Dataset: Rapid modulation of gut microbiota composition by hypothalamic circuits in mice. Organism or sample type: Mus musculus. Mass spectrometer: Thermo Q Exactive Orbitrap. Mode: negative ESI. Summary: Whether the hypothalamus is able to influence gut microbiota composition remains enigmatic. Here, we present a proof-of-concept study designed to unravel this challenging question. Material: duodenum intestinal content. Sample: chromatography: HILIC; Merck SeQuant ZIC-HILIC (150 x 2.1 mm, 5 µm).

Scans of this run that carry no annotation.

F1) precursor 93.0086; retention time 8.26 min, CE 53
strong (>30%): 74.5661

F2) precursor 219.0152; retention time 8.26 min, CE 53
strong (>30%): 91.9927 146.4679 145.3668 54.8876 81.1064 187.3331 94.5590 81.0032

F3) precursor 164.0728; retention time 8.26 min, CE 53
strong (>30%): 147.0466 164.0729 72.0092 91.9902

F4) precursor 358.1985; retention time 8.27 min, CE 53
strong (>30%): 91.9903 358.1983
medium (5-30%): 71.0140 82.8863

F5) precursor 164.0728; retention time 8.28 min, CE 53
strong (>30%): 91.9931 148.0499 91.9872 151.3065 71.2865 80.2661 95.5024 130.7056 50.4728

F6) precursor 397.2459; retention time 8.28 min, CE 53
strong (>30%): 91.9938 91.9879 157.8371 270.3493 79.6030 91.5377

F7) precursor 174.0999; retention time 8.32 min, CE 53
strong (>30%): 156.0766 174.0997 75.0132 91.9929
medium (5-30%): 116.0905 109.9389

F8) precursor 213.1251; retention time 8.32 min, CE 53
strong (>30%): 213.1245
medium (5-30%): 82.9165 52.6126 77.6488 52.7454

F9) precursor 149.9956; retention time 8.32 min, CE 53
strong (>30%): 91.9937 91.9874
medium (5-30%): 131.5554 79.6013 75.1748

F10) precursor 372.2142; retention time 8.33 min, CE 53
strong (>30%): 91.9939 372.2173 130.0889 91.9874 296.8592
medium (5-30%): 242.1877 234.0770 121.1178 229.7399 75.0681 184.9128

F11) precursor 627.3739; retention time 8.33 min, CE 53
strong (>30%): 91.9938 225.1357 88.0412 71.0140 73.0409 129.1049 242.1872 151.0891 207.1516 195.1337 237.1243 154.0304 170.9892

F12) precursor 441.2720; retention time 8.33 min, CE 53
strong (>30%): 91.9889 441.2716 127.0893
medium (5-30%): 130.0957 112.8860 64.0140
